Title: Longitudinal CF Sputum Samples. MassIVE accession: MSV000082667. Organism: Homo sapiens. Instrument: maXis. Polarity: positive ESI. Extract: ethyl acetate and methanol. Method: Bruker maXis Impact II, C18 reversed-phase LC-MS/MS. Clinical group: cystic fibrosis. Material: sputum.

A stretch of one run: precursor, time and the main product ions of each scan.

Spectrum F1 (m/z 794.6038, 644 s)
184.0722[100], 185.0744[7], 209.0773[3], 341.3015[3], 352.2901[3], 381.1923[3],
605.5505[24], 606.5526[22], 607.5573[4], 733.5158[4]

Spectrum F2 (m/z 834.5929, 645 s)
184.0721[66], 236.2381[100], 237.2413[16], 254.2486[19], 264.2681[88], 265.2709[16],
282.2799[18], 474.4692[15], 492.4789[53], 493.4799[9]

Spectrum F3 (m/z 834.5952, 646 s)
184.0723[54], 236.2376[100], 237.2418[13], 254.2477[14], 264.2687[79], 265.2713[13],
282.2821[19], 474.4672[16], 492.4812[55], 493.4826[17]

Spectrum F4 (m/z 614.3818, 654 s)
123.0382[17], 137.0539[9], 138.0522[68], 168.0629[21], 181.0827[11], 204.0849[12],
264.2691[100], 265.2714[15], 282.2766[16], 520.5106[14]

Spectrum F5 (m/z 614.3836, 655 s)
138.0530[67], 139.0557[10], 144.0625[14], 168.0643[16], 204.0878[8], 252.2683[16],
264.2696[100], 265.2707[20], 282.2791[20], 520.5120[9]

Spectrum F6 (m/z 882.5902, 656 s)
123.0388[9], 137.0556[5], 181.0792[4], 184.0721[100], 185.0710[8], 186.0738[5],
283.0221[13], 411.2057[4], 627.5315[5], 882.5900[28]

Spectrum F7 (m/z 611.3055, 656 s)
126.0532[12], 138.0520[70], 144.0656[8], 168.0633[10], 181.0809[9], 252.2676[13],
264.2696[100], 265.2742[14], 282.2809[16], 520.5158[9]

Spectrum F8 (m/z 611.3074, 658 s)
96.0396[13], 123.0378[12], 126.0514[10], 138.0526[67], 168.0648[13], 252.2702[23],
264.2689[100], 265.2741[17], 279.1209[11], 282.2810[15]

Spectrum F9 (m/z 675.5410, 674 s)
123.0418[23], 124.9991[10], 137.0536[10], 163.0730[7], 184.0716[100], 236.2378[20],
255.1185[13], 264.2701[19], 329.1555[11], 673.5381[12]

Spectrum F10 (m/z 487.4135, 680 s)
110.1047[4], 123.0382[10], 123.0764[5], 165.0841[4], 181.0812[4], 209.0796[4],
263.1301[4], 485.2710[5], 485.3967[12], 487.4141[100]

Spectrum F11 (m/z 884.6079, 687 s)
123.0396[3], 181.0840[1], 184.0715[8], 193.0829[2], 195.0977[1], 205.1193[1],
237.1086[2], 560.4990[1], 722.5671[1], 884.6073[100]

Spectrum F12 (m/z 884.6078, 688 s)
123.0389[2], 137.0535[2], 184.0721[15], 185.0779[2], 209.0795[2], 237.1107[2],
255.1207[2], 267.1192[2], 365.1061[2], 884.6069[100]

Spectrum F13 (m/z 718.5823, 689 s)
184.0717[96], 256.2656[18], 264.2719[26], 282.2790[43], 300.2903[42], 301.2882[14],
318.3007[30], 538.5219[100], 539.5266[38], 556.5341[29]

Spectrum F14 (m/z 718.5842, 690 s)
184.0728[100], 195.0972[13], 264.2672[16], 265.2541[16], 282.2801[29], 300.2907[27],
318.2981[16], 538.5244[42], 539.5218[16], 556.5259[15]

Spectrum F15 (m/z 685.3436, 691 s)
123.0396[21], 181.0801[14], 184.0726[100], 195.0969[8], 209.0749[9], 235.1269[8],
237.1102[9], 313.1666[10], 381.1927[10], 683.5193[9]

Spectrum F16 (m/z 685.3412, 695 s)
123.0371[19], 124.9991[9], 137.0551[8], 181.0819[6], 184.0713[100], 195.0966[6],
209.0780[10], 223.0917[7], 251.1259[7], 369.1868[5]

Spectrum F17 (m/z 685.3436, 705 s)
123.0385[29], 137.0540[16], 184.0720[100], 195.1000[10], 197.0739[12], 221.1128[9],
223.0945[11], 237.1089[8], 255.1210[16], 381.1880[11]

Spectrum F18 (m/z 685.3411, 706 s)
123.0384[27], 137.0543[27], 181.0809[23], 184.0728[100], 193.0865[14], 209.0795[14],
223.0943[14], 237.1106[17], 253.1029[15], 329.1584[14]

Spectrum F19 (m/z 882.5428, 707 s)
123.0359[9], 184.0720[100], 193.0836[5], 197.0751[7], 209.0762[5], 235.1316[4],
237.1073[6], 283.0194[5], 367.1702[6], 882.5457[34]

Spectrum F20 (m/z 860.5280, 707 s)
123.0394[24], 137.0551[13], 184.0720[72], 185.0737[7], 223.0892[7], 237.1083[6],
253.1070[6], 255.1231[13], 557.4312[6], 860.5282[100]

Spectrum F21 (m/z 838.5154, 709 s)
123.0393[7], 146.9773[4], 149.0949[4], 166.0900[4], 181.0825[4], 184.0721[20],
185.0771[4], 193.0818[4], 197.0785[4], 838.5153[100]

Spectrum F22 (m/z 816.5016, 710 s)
86.0912[3], 123.0396[2], 137.0535[3], 184.0719[100], 185.0749[7], 193.0831[2],
208.0003[3], 816.5034[47]

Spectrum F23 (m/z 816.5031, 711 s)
123.0377[3], 124.9974[2], 181.0820[2], 184.0722[100], 185.0751[6], 207.9988[2],
629.5448[2], 816.5013[30]

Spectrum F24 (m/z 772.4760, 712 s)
123.0385[4], 133.0824[4], 149.0934[4], 184.0715[76], 185.0767[6], 197.0761[3],
337.1629[2], 629.5520[5], 631.5656[3], 772.4762[100]

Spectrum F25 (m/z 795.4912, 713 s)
123.0370[5], 137.0523[2], 177.0883[2], 184.0724[100], 185.0754[6], 606.5530[4],
795.4911[14]

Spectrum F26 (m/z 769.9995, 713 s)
123.0386[6], 144.0740[4], 149.0931[5], 164.0067[6], 166.0866[4], 181.0835[5],
184.0721[100], 185.0780[5], 267.1220[4], 629.5427[4]

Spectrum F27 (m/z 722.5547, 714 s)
121.0964[3], 123.0388[3], 164.0045[3], 181.0837[4], 184.0722[46], 185.0744[4],
255.1191[3], 279.2651[3], 361.2747[5], 722.5544[100]

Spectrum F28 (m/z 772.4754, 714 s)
123.0403[6], 124.9963[3], 164.0068[6], 181.0811[4], 184.0721[100], 185.0736[6],
195.0972[4], 361.2807[5], 629.5453[5], 772.4757[34]

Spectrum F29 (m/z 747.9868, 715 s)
95.0818[10], 123.0369[16], 133.0981[9], 149.0938[10], 184.0728[100], 361.2755[34],
603.5399[15], 604.5383[11], 605.5494[26], 606.5574[17]

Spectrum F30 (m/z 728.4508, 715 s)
123.0385[5], 137.0557[4], 184.0725[14], 209.0798[4], 237.1078[4], 293.1370[5],
337.2776[5], 339.2889[20], 585.5149[5], 728.4504[100]

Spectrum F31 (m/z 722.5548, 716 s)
123.0398[11], 137.0560[7], 149.0930[7], 184.0721[100], 185.0746[8], 209.0770[6],
279.2715[7], 361.2736[19], 585.5288[6], 722.5535[31]

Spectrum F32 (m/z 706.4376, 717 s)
149.0936[3], 181.0845[5], 184.0708[16], 255.1191[4], 266.2809[4], 279.2689[5],
293.1364[4], 339.2917[23], 340.2943[10], 706.4374[100]

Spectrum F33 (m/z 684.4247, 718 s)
123.0376[19], 137.0539[14], 181.0814[11], 184.0708[11], 209.0779[9], 223.0931[7],
255.1207[9], 313.1629[8], 325.1616[9], 684.4253[100]

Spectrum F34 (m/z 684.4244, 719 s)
123.0378[47], 137.0553[16], 181.0822[23], 184.0730[20], 209.0785[20], 223.0921[17],
237.1095[19], 255.1201[23], 329.1581[19], 684.4255[100]

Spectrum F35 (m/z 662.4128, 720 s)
123.0385[31], 137.0566[7], 149.0928[7], 181.0815[8], 193.0828[11], 223.0936[14],
267.1195[10], 295.1546[7], 365.1512[8], 662.4094[100]

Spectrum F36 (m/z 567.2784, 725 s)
121.0589[18], 123.0386[34], 181.0834[17], 209.0785[16], 237.1122[15], 282.2806[90],
283.2846[19], 310.3116[100], 311.3190[17], 327.3387[17]

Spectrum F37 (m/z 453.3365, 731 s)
121.0597[7], 123.0385[13], 181.0811[5], 187.0355[100], 188.0392[10], 193.0826[4],
207.0963[3], 209.0766[11], 251.1248[3], 453.3370[9]

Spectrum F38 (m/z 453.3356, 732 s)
121.0601[10], 123.0384[20], 137.0558[7], 187.0350[100], 188.0396[13], 193.0822[14],
209.0791[9], 223.0956[8], 251.1241[7], 453.3329[7]

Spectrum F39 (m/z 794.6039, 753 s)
123.0379[16], 137.0546[9], 179.1033[10], 181.0831[17], 184.0725[100], 193.0835[8],
195.0986[10], 209.0768[11], 311.1485[9], 605.5576[11]

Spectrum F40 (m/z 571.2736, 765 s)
121.0594[33], 123.0386[100], 137.0559[72], 181.0803[55], 193.0837[28], 209.0773[32],
237.1121[41], 251.1253[32], 313.1631[42], 329.1562[33]

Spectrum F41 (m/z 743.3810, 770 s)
123.0393[23], 137.0537[16], 184.0720[100], 195.0984[14], 223.0936[9], 237.1064[9],
255.1214[18], 329.1587[10], 383.2047[10], 385.1774[11]

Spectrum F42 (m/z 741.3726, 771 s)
123.0395[26], 137.0563[16], 179.0671[11], 181.0831[16], 184.0730[100], 193.0845[13],
197.0785[15], 209.0773[13], 237.1109[15], 255.1185[14]

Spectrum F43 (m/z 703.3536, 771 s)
123.0387[23], 137.0555[12], 181.0824[12], 183.0608[9], 184.0717[100], 195.0966[9],
211.0946[10], 255.1169[10], 329.1587[9], 339.2934[8]

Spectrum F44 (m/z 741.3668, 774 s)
123.0377[25], 137.0545[26], 179.1028[15], 184.0730[100], 195.0949[14], 209.0790[20],
211.0911[19], 255.1189[18], 381.1906[20], 385.1822[14]

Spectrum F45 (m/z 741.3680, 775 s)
123.0371[27], 137.0545[24], 165.0507[14], 184.0715[100], 237.1091[17], 255.1215[15],
341.1548[16], 367.1723[17], 383.2086[14], 385.1793[17]

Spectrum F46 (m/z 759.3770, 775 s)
123.0372[28], 137.0551[29], 181.0812[16], 184.0718[100], 195.0980[14], 209.0745[16],
221.1175[17], 237.1086[17], 255.1208[22], 329.1594[16]

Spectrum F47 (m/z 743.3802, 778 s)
123.0385[28], 137.0562[19], 181.0837[13], 184.0722[100], 197.0777[15], 255.1205[19],
311.1430[14], 383.2037[16], 385.1808[18], 741.5941[12]

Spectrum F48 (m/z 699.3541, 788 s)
123.0387[13], 137.0533[11], 184.0720[100], 209.0788[10], 329.1574[9], 339.2888[13],
341.1586[8], 381.1865[8], 697.5994[8], 697.6473[10]

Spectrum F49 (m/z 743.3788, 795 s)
123.0396[49], 137.0568[24], 181.0804[16], 184.0719[100], 193.0860[17], 209.0777[15],
255.1186[28], 323.1529[14], 381.1880[15], 385.1839[25]

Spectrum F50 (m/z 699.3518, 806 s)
123.0387[22], 137.0556[11], 181.0826[9], 184.0716[100], 209.0791[7], 237.1132[8],
255.1184[9], 383.1808[9], 397.1868[8], 697.6047[8]

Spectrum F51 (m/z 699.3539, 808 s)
123.0382[13], 137.0552[8], 181.0826[15], 184.0726[100], 193.0842[10], 251.1235[8],
267.1205[9], 329.1576[10], 341.1579[8], 381.1893[9]

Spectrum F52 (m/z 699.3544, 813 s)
121.0574[8], 123.0387[17], 137.0542[13], 184.0716[100], 197.0794[8], 209.0773[11],
223.0970[7], 237.1071[9], 255.1219[13], 339.2890[8]

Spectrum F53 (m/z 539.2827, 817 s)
123.0378[28], 193.0790[14], 221.1161[12], 223.0928[11], 237.1103[14], 281.2939[16],
282.2806[100], 283.2828[20], 295.1496[12], 299.3055[11]

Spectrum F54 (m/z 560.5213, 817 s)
123.0366[39], 137.0542[25], 181.0822[24], 183.0612[18], 195.0986[34], 197.0775[19],
251.1273[22], 255.1224[24], 313.1610[28], 560.5195[100]

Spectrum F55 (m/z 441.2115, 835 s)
121.0595[22], 123.0386[100], 137.0558[25], 177.0883[21], 181.0823[46], 197.0773[18],
237.1102[29], 237.1460[19], 251.1290[25], 255.1255[22]

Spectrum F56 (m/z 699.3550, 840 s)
121.0593[6], 123.0411[13], 137.0546[12], 181.0837[8], 184.0724[100], 193.0837[6],
209.0778[10], 255.1209[8], 325.1624[7], 329.1614[6]

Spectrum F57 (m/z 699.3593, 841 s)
123.0401[14], 137.0581[9], 181.0848[10], 183.0623[10], 184.0738[100], 195.1010[9],
209.0802[9], 237.1098[8], 267.1250[8], 295.1568[9]
